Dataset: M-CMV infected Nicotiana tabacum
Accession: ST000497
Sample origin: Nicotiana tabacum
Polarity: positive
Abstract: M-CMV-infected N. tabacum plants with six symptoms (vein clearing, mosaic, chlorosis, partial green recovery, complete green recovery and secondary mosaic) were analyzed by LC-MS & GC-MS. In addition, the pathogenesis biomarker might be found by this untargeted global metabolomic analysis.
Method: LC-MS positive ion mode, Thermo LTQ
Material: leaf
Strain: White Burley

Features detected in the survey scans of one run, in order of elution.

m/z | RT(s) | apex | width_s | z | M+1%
179.1 | 216 | 1.1e5 | 3 | - | -
360.2 | 216 | 1.1e5 | 4 | - | -
475.5 | 216 | 7.8e4 | 6 | 1 | 32
210.1 | 216 | 7.4e4 | 2 | - | -
595.1 | 216 | 6.5e4 | 2 | - | -
594.3 | 216 | 6.5e4 | 3 | - | -
165.2 | 216 | 5.3e4 | 2 | - | -
348.4 | 216 | 4.9e4 | 5 | - | -
445.3 | 216 | 4.8e4 | 4 | - | -
228.0 | 216 | 4.4e4 | 2 | - | -
423.3 | 216 | 3.8e4 | 2 | - | -
448.2 | 216 | 3.8e4 | 3 | - | -
746.3 | 216 | 3.3e4 | 2 | - | -
407.3 | 216 | 3.0e4 | 2 | - | -
578.5 | 216 | 2.9e4 | 2 | - | -
758.6 | 216 | 2.6e4 | 3 | - | -
275.2 | 216 | 2.4e4 | 4 | - | -
859.7 | 216 | 2.4e4 | 3 | - | -
428.4 | 216 | 2.2e4 | 7 | - | -
862.4 | 216 | 2.1e4 | 3 | - | -
188.2 | 216 | 9.9e4 | 2 | - | -
415.3 | 216 | 6.6e4 | 3 | - | -
525.5 | 216 | 4.9e4 | 2 | - | -
597.1 | 216 | 4.4e4 | 3 | - | -
616.4 | 216 | 4.0e4 | 3 | - | -
449.3 | 216 | 3.8e4 | 5 | - | -
520.4 | 216 | 3.7e4 | 5 | - | -
457.5 | 216 | 3.7e4 | 6 | - | -
609.8 | 216 | 3.5e4 | 3 | - | -
232.0 | 216 | 3.3e4 | 4 | - | -
381.3 | 216 | 3.3e4 | 5 | - | -
472.1 | 216 | 2.8e4 | 2 | - | -
226.2 | 216 | 2.4e4 | 7 | - | -
471.2 | 216 | 2.3e4 | 6 | - | -
430.4 | 216 | 2.2e4 | 3 | - | -
289.1 | 216 | 2.2e4 | 3 | - | -
398.8 | 216 | 2.1e4 | 3 | - | -
756.7 | 216 | 2.1e4 | 8 | - | -
841.2 | 216 | 2.1e4 | 10 | - | -
467.2 | 216 | 2.0e4 | 5 | - | -
579.3 | 217 | 4.1e4 | 3 | - | -
375.5 | 217 | 4.1e4 | 4 | - | -
409.4 | 217 | 3.5e4 | 2 | - | -
331.2 | 217 | 3.4e4 | 3 | - | -
716.2 | 217 | 2.3e4 | 2 | - | -
464.2 | 217 | 2.3e4 | 4 | - | -
487.5 | 217 | 4.9e4 | 2 | - | -
251.1 | 217 | 3.4e4 | 2 | - | -
273.1 | 217 | 3.1e4 | 2 | - | -
239.2 | 217 | 2.6e4 | 2 | - | -
340.3 | 217 | 2.4e4 | 4 | - | -
702.6 | 217 | 2.2e4 | 2 | - | -
284.1 | 217 | 2.1e4 | 5 | - | -
357.5 | 218 | 9.4e4 | 3 | - | -
134.1 | 218 | 5.8e4 | 4 | - | -
98.8 | 218 | 3.3e4 | 90 | - | -
482.3 | 218 | 3.1e4 | 4 | - | -
140.2 | 218 | 2.3e4 | 2 | - | -
696.7 | 218 | 2.3e4 | 3 | - | -
697.6 | 218 | 2.3e4 | 2 | - | -
300.3 | 218 | 5.4e4 | 3 | - | -
722.5 | 218 | 4.1e4 | 2 | - | -
285.2 | 218 | 2.7e4 | 2 | - | -
710.9 | 218 | 2.0e4 | 5 | - | -
225.2 | 218 | 8.2e4 | 3 | - | -
347.3 | 218 | 5.2e4 | 6 | - | -
716.7 | 218 | 3.3e4 | 2 | - | -
222.2 | 219 | 3.8e4 | 2 | - | -
665.9 | 219 | 2.2e4 | 4 | - | -
84.0 | 219 | 9.5e4 | 22 | - | -
278.5 | 219 | 7.7e4 | 4 | - | -
303.5 | 219 | 7.7e4 | 2 | - | -
366.4 | 219 | 5.2e4 | 2 | 1 | 29
349.6 | 219 | 2.9e4 | 2 | - | -
343.3 | 219 | 2.8e4 | 2 | - | -
536.0 | 219 | 2.7e4 | 3 | - | -
362.4 | 219 | 2.3e4 | 1 | - | -
451.5 | 219 | 2.2e4 | 4 | - | -
160.1 | 219 | 2.1e4 | 8 | - | -
527.3 | 219 | 2.0e4 | 2 | - | -
290.2 | 220 | 1.0e5 | 2 | - | -
322.3 | 220 | 9.0e4 | 2 | 1 | 18
88.1 | 220 | 8.6e4 | 35 | - | -
295.8 | 220 | 7.0e4 | 2 | - | -
174.2 | 220 | 6.4e4 | 2 | - | -
260.2 | 220 | 5.5e4 | 2 | - | -
299.3 | 220 | 4.8e4 | 2 | - | -
90.1 | 220 | 4.7e4 | 35 | - | -
94.1 | 220 | 4.1e4 | 63 | - | -
291.4 | 220 | 3.5e4 | 3 | - | -
92.1 | 220 | 3.3e4 | 28 | - | -
264.1 | 220 | 3.2e4 | 4 | - | -
272.3 | 220 | 3.2e4 | 5 | - | -
524.4 | 220 | 2.9e4 | 1 | - | -
327.3 | 220 | 2.7e4 | 2 | - | -
499.9 | 220 | 2.7e4 | 5 | - | -
342.6 | 220 | 2.7e4 | 3 | - | -
517.3 | 220 | 2.7e4 | 3 | - | -
354.3 | 220 | 2.7e4 | 4 | - | -
521.3 | 220 | 2.5e4 | 7 | - | -
568.5 | 220 | 2.4e4 | 2 | - | -
105.1 | 220 | 4.1e4 | 9 | - | -
750.4 | 220 | 3.8e4 | 2 | 1 | 61
839.5 | 220 | 7.0e4 | 2 | 1 | 58
519.3 | 221 | 6.7e4 | 3 | - | -
406.1 | 221 | 4.8e4 | 2 | - | -
484.7 | 221 | 3.4e4 | 3 | - | -
326.2 | 221 | 3.1e4 | 6 | - | -
388.2 | 221 | 7.2e4 | 2 | 1 | 30
478.9 | 221 | 2.6e4 | 4 | - | -
484.2 | 221 | 2.2e4 | 4 | - | -
439.5 | 222 | 6.9e4 | 2 | 1 | 38
823.3 | 222 | 5.5e4 | 2 | 1 | 48
306.3 | 222 | 5.0e4 | 2 | - | -
378.2 | 222 | 4.5e4 | 3 | - | -
370.4 | 222 | 4.0e4 | 4 | - | -
382.3 | 222 | 3.5e4 | 3 | - | -
528.3 | 222 | 2.5e4 | 2 | - | -
438.5 | 222 | 2.2e4 | 6 | - | -
364.4 | 222 | 1.1e5 | 3 | - | -
686.3 | 222 | 9.1e4 | 2 | 1 | 40
506.6 | 222 | 5.5e4 | 5 | 1 | 41
162.1 | 222 | 3.2e4 | 4 | - | -
740.5 | 222 | 3.1e4 | 2 | - | -
708.5 | 222 | 2.8e4 | 3 | - | -
538.4 | 222 | 2.8e4 | 13 | - | -
307.3 | 222 | 2.1e4 | 5 | - | -
845.5 | 222 | 2.1e4 | 5 | - | -
236.1 | 222 | 7.9e4 | 3 | - | -
386.3 | 222 | 3.6e4 | 3 | - | -
514.3 | 222 | 3.5e4 | 3 | - | -
433.5 | 222 | 3.0e4 | 3 | - | -
145.1 | 222 | 2.6e4 | 4 | - | -
413.4 | 222 | 2.1e4 | 5 | - | -
334.3 | 223 | 3.5e4 | 4 | - | -
446.3 | 223 | 2.4e4 | 5 | - | -
512.4 | 223 | 2.2e4 | 8 | - | -
274.3 | 224 | 3.5e4 | 3 | - | -
604.1 | 224 | 3.3e4 | 2 | 1 | 48
472.6 | 224 | 3.1e4 | 3 | - | -
294.3 | 224 | 2.6e4 | 5 | - | -
460.4 | 224 | 2.2e4 | 11 | - | -
256.3 | 224 | 2.7e4 | 3 | - | -
387.8 | 225 | 9.8e4 | 2 | 1 | 32
536.2 | 225 | 2.5e4 | 8 | - | -
143.1 | 225 | 2.2e4 | 23 | - | -
336.3 | 225 | 8.5e4 | 2 | 1 | 24
176.0 | 225 | 8.4e4 | 3 | 1 | 21
142.1 | 225 | 6.2e4 | 2 | - | -
260.2 | 225 | 4.5e4 | 2 | - | -
350.4 | 225 | 3.8e4 | 2 | - | -
455.3 | 225 | 3.2e4 | 6 | - | -
470.3 | 225 | 2.2e4 | 5 | - | -
595.1 | 226 | 4.6e4 | 2 | 1 | 32
875.3 | 226 | 3.3e4 | 3 | - | -
472.2 | 226 | 3.2e4 | 2 | - | -
546.5 | 226 | 3.0e4 | 8 | - | -
271.3 | 226 | 2.4e4 | 12 | - | -
411.4 | 226 | 2.2e4 | 2 | - | -
428.4 | 226 | 2.1e4 | 3 | - | -
270.2 | 226 | 6.4e4 | 2 | - | -
874.8 | 226 | 4.3e4 | 2 | - | -
119.0 | 226 | 2.6e4 | 20 | - | -
275.2 | 226 | 2.6e4 | 2 | - | -
215.2 | 226 | 2.5e4 | 3 | - | -
263.3 | 226 | 2.2e4 | 5 | - | -
410.4 | 226 | 2.2e4 | 3 | - | -
760.3 | 226 | 2.1e4 | 4 | - | -
521.6 | 226 | 9.6e4 | 2 | - | -
239.2 | 226 | 9.5e4 | 2 | - | -
840.3 | 226 | 4.6e4 | 2 | 1 | 36
838.5 | 226 | 3.8e4 | 2 | - | -
544.4 | 226 | 3.1e4 | 6 | - | -
862.6 | 226 | 2.9e4 | 1 | - | -
440.0 | 226 | 2.4e4 | 3 | - | -
408.4 | 226 | 2.2e4 | 8 | - | -
564.4 | 226 | 2.2e4 | 7 | 1 | 49
861.6 | 226 | 2.2e4 | 7 | - | -
222.2 | 226 | 2.2e4 | 3 | - | -
236.1 | 227 | 1.1e5 | 2 | - | -
415.3 | 227 | 5.0e4 | 2 | - | -
241.2 | 227 | 4.0e4 | 2 | - | -
370.3 | 227 | 3.4e4 | 3 | - | -
503.5 | 227 | 2.6e4 | 3 | - | -
426.5 | 227 | 2.5e4 | 5 | - | -
437.4 | 227 | 2.5e4 | 5 | - | -
650.1 | 227 | 2.4e4 | 2 | - | -
345.3 | 227 | 2.3e4 | 2 | - | -
860.4 | 227 | 2.2e4 | 4 | - | -
456.3 | 227 | 2.1e4 | 9 | - | -
347.3 | 228 | 7.7e4 | 3 | - | -
348.3 | 228 | 3.0e4 | 5 | - | -
563.5 | 228 | 2.5e4 | 5 | - | -
441.5 | 228 | 2.4e4 | 12 | - | -
362.3 | 228 | 2.2e4 | 3 | - | -
556.4 | 228 | 2.2e4 | 15 | - | -
404.4 | 228 | 2.1e4 | 4 | - | -
296.0 | 228 | 8.9e4 | 3 | - | -
504.4 | 228 | 2.5e4 | 3 | - | -
269.2 | 228 | 2.4e4 | 3 | - | -
493.3 | 228 | 2.1e4 | 5 | - | -
301.3 | 228 | 7.4e4 | 5 | - | -
264.2 | 228 | 4.5e4 | 3 | 1 | 24
225.1 | 228 | 3.9e4 | 3 | - | -
823.3 | 228 | 2.9e4 | 2 | - | -
492.4 | 228 | 2.5e4 | 4 | - | -
338.4 | 228 | 2.4e4 | 4 | - | -
316.1 | 229 | 8.0e4 | 2 | 1 | 29
190.1 | 229 | 6.0e4 | 3 | - | -
195.1 | 229 | 5.5e4 | 14 | - | -
321.2 | 229 | 3.9e4 | 3 | - | -
288.2 | 229 | 3.2e4 | 5 | - | -
463.4 | 229 | 2.9e4 | 13 | - | -
423.5 | 229 | 8.8e4 | 2 | - | -
168.1 | 229 | 6.3e4 | 2 | - | -
424.1 | 229 | 6.1e4 | 3 | - | -
539.4 | 229 | 4.2e4 | 3 | - | -
472.2 | 229 | 2.6e4 | 4 | - | -
297.1 | 229 | 2.2e4 | 7 | - | -
826.5 | 229 | 2.1e4 | 2 | - | -
534.0 | 230 | 9.3e4 | 2 | 1 | 37
172.2 | 230 | 6.0e4 | 2 | - | -
299.1 | 230 | 5.9e4 | 2 | - | -
926.3 | 230 | 4.3e4 | 2 | - | -
300.1 | 230 | 4.0e4 | 2 | - | -
283.3 | 230 | 2.3e4 | 5 | - | -
490.6 | 230 | 2.1e4 | 7 | - | -
371.2 | 230 | 6.3e4 | 2 | - | -
149.1 | 230 | 5.8e4 | 2 | - | -
179.4 | 230 | 5.1e4 | 4 | - | -
393.4 | 230 | 4.0e4 | 4 | - | -
450.3 | 230 | 3.6e4 | 9 | - | -
387.6 | 230 | 3.6e4 | 5 | - | -
554.3 | 230 | 2.9e4 | 8 | - | -
562.3 | 230 | 2.5e4 | 5 | - | -
555.3 | 230 | 2.3e4 | 11 | - | -
86.5 | 231 | 8.8e4 | 2 | - | -
458.6 | 231 | 3.6e4 | 4 | - | -
514.3 | 231 | 3.1e4 | 3 | - | -
703.9 | 231 | 2.9e4 | 2 | 1 | 44
233.2 | 231 | 2.8e4 | 2 | - | -
384.4 | 231 | 2.8e4 | 5 | - | -
489.6 | 231 | 2.5e4 | 4 | - | -
637.6 | 231 | 2.2e4 | 2 | - | -
562.6 | 231 | 2.2e4 | 12 | - | -
258.1 | 231 | 3.6e4 | 3 | - | -
188.1 | 231 | 3.1e4 | 3 | - | -
466.3 | 231 | 2.1e4 | 7 | - | -
821.4 | 231 | 2.1e4 | 2 | - | -
256.1 | 231 | 9.7e4 | 2 | 1 | 23
378.2 | 231 | 8.9e4 | 3 | 1 | 35
377.3 | 231 | 8.4e4 | 2 | - | -
442.4 | 231 | 7.3e4 | 5 | - | -
314.3 | 231 | 6.7e4 | 2 | - | -
376.4 | 231 | 4.6e4 | 2 | - | -
345.3 | 231 | 4.1e4 | 2 | - | -
547.4 | 231 | 3.7e4 | 11 | - | -
383.4 | 231 | 3.6e4 | 2 | - | -
534.4 | 231 | 3.3e4 | 3 | - | -
382.4 | 231 | 3.0e4 | 2 | - | -
375.5 | 231 | 2.9e4 | 2 | - | -
504.3 | 231 | 2.3e4 | 2 | - | -
319.1 | 232 | 8.0e4 | 2 | - | -
320.3 | 232 | 3.3e4 | 3 | - | -
259.2 | 232 | 2.8e4 | 2 | - | -
461.8 | 232 | 2.1e4 | 4 | - | -
298.3 | 232 | 2.1e4 | 2 | - | -
445.3 | 232 | 5.9e4 | 3 | - | -
525.5 | 232 | 4.1e4 | 2 | - | -
465.5 | 232 | 4.0e4 | 10 | - | -
388.2 | 232 | 4.0e4 | 3 | - | -
443.1 | 232 | 4.0e4 | 5 | - | -
519.5 | 232 | 3.6e4 | 6 | - | -
446.2 | 232 | 3.6e4 | 3 | - | -
366.2 | 232 | 3.4e4 | 2 | - | -
473.4 | 232 | 2.7e4 | 3 | - | -
553.4 | 232 | 2.0e4 | 6 | - | -
666.3 | 233 | 9.4e4 | 2 | 1 | 46
671.5 | 233 | 4.5e4 | 2 | - | -
294.3 | 233 | 4.1e4 | 2 | - | -
483.4 | 233 | 2.6e4 | 4 | - | -
732.6 | 233 | 2.2e4 | 4 | - | -
837.8 | 233 | 8.8e4 | 3 | 1 | 65
295.4 | 233 | 5.2e4 | 4 | - | -
843.4 | 233 | 4.9e4 | 2 | - | -
218.1 | 233 | 4.1e4 | 5 | - | -
452.4 | 233 | 2.3e4 | 17 | - | -
545.7 | 233 | 2.1e4 | 7 | - | -
823.2 | 234 | 7.9e4 | 2 | 1 | 46
822.3 | 234 | 6.4e4 | 3 | - | -
344.3 | 234 | 4.9e4 | 2 | - | -
845.6 | 234 | 3.0e4 | 2 | 1 | 67
313.3 | 234 | 2.5e4 | 3 | - | -
274.2 | 234 | 2.5e4 | 2 | - | -
282.3 | 234 | 2.3e4 | 3 | - | -
838.6 | 234 | 4.1e4 | 3 | - | -
471.8 | 234 | 3.3e4 | 8 | - | -
756.5 | 234 | 2.9e4 | 3 | - | -
495.4 | 234 | 2.1e4 | 6 | - | -
957.3 | 234 | 2.1e4 | 2 | 1 | 78
389.4 | 234 | 5.3e4 | 2 | - | -
217.1 | 234 | 4.4e4 | 6 | - | -
390.4 | 234 | 3.5e4 | 2 | - | -
501.3 | 234 | 3.1e4 | 2 | - | -
510.3 | 234 | 2.9e4 | 3 | - | -
503.4 | 234 | 2.2e4 | 4 | - | -
318.1 | 235 | 9.9e4 | 2 | - | -
395.4 | 235 | 9.6e4 | 2 | 1 | 23
323.3 | 235 | 6.1e4 | 2 | - | -
472.6 | 235 | 4.2e4 | 4 | - | -
531.2 | 235 | 2.7e4 | 5 | - | -
620.0 | 235 | 2.6e4 | 2 | 1 | 43
559.5 | 235 | 2.2e4 | 11 | - | -
467.5 | 235 | 6.9e4 | 2 | 1 | 22
171.2 | 235 | 5.6e4 | 2 | - | -
530.5 | 235 | 5.3e4 | 11 | 1 | 38
193.2 | 235 | 3.7e4 | 2 | - | -
518.0 | 235 | 2.4e4 | 8 | - | -
250.2 | 235 | 2.2e4 | 3 | - | -
233.1 | 236 | 9.0e4 | 2 | - | -
469.7 | 236 | 2.8e4 | 3 | - | -
476.6 | 236 | 2.6e4 | 2 | - | -
505.3 | 236 | 2.1e4 | 7 | - | -
319.2 | 236 | 8.6e4 | 2 | - | -
246.2 | 236 | 5.4e4 | 2 | - | -
518.2 | 236 | 3.0e4 | 8 | - | -
341.3 | 236 | 2.6e4 | 2 | - | -
363.3 | 236 | 2.3e4 | 3 | - | -
477.4 | 236 | 2.2e4 | 3 | - | -
466.5 | 237 | 5.8e4 | 4 | - | -
362.2 | 237 | 3.4e4 | 2 | - | -
879.9 | 237 | 2.9e4 | 2 | 1 | 55
766.5 | 237 | 2.3e4 | 8 | - | -
450.1 | 237 | 4.3e4 | 4 | - | -
837.4 | 237 | 2.1e4 | 2 | - | -
351.3 | 237 | 2.1e4 | 2 | - | -
189.1 | 238 | 7.5e4 | 2 | - | -
442.4 | 238 | 3.6e4 | 3 | - | -
356.3 | 238 | 3.4e4 | 2 | - | -
333.3 | 238 | 2.9e4 | 2 | - | -
355.4 | 238 | 2.4e4 | 3 | - | -
357.4 | 238 | 2.3e4 | 3 | - | -
571.3 | 238 | 2.1e4 | 3 | - | -
542.4 | 238 | 2.1e4 | 2 | - | -
489.5 | 238 | 5.7e4 | 2 | - | -
524.4 | 238 | 3.9e4 | 2 | 1 | 38
841.1 | 238 | 3.1e4 | 4 | - | -
238.2 | 238 | 2.9e4 | 2 | - | -
359.3 | 238 | 2.4e4 | 3 | - | -
526.4 | 238 | 2.3e4 | 10 | - | -
491.4 | 238 | 2.2e4 | 5 | - | -
579.5 | 238 | 2.1e4 | 3 | - | -
295.7 | 238 | 4.3e4 | 4 | - | -
490.2 | 238 | 3.7e4 | 3 | - | -
447.4 | 238 | 2.6e4 | 3 | - | -
218.1 | 239 | 4.3e4 | 4 | - | -
267.3 | 239 | 3.5e4 | 2 | - | -
428.4 | 239 | 2.1e4 | 9 | - | -
303.4 | 239 | 5.3e4 | 3 | - | -
326.2 | 239 | 3.7e4 | 2 | - | -
402.4 | 239 | 2.1e4 | 5 | - | -
195.9 | 240 | 1.1e5 | 51 | - | -
318.2 | 240 | 1.1e5 | 3 | - | -
325.3 | 240 | 8.5e4 | 2 | - | -
625.2 | 240 | 7.0e4 | 2 | - | -
626.3 | 240 | 5.6e4 | 2 | - | -
527.4 | 240 | 4.8e4 | 4 | - | -
603.4 | 240 | 4.3e4 | 4 | - | -
604.2 | 240 | 3.4e4 | 2 | - | -
496.1 | 240 | 3.1e4 | 3 | - | -
521.4 | 240 | 2.5e4 | 10 | - | -
416.4 | 240 | 2.3e4 | 7 | - | -
497.1 | 240 | 2.2e4 | 3 | - | -
609.3 | 240 | 2.1e4 | 7 | - | -
212.0 | 240 | 1.1e5 | 2 | - | -
473.5 | 240 | 8.8e4 | 3 | - | -
300.2 | 240 | 5.9e4 | 2 | - | -
479.4 | 240 | 4.9e4 | 2 | 1 | 44
457.3 | 240 | 4.6e4 | 2 | - | -
289.9 | 240 | 4.3e4 | 4 | - | -
603.0 | 240 | 4.0e4 | 3 | - | -
262.1 | 240 | 3.7e4 | 2 | - | -
208.1 | 240 | 3.4e4 | 7 | - | -
780.6 | 240 | 3.2e4 | 7 | - | -
323.2 | 240 | 2.6e4 | 3 | - | -
505.2 | 240 | 2.2e4 | 5 | - | -
400.3 | 240 | 2.2e4 | 6 | - | -
187.1 | 241 | 6.0e4 | 4 | - | -
399.3 | 241 | 4.6e4 | 3 | - | -
213.1 | 241 | 3.8e4 | 4 | - | -
453.2 | 241 | 3.3e4 | 3 | - | -
523.4 | 241 | 3.2e4 | 6 | - | -
294.9 | 241 | 3.1e4 | 2 | - | -
494.2 | 241 | 2.9e4 | 3 | - | -
289.2 | 241 | 2.9e4 | 7 | - | -
592.5 | 241 | 2.6e4 | 4 | 1 | 50
410.3 | 241 | 2.4e4 | 4 | - | -
409.3 | 241 | 2.1e4 | 3 | - | -
840.1 | 241 | 8.2e4 | 5 | - | -
511.6 | 241 | 6.6e4 | 2 | 1 | 31
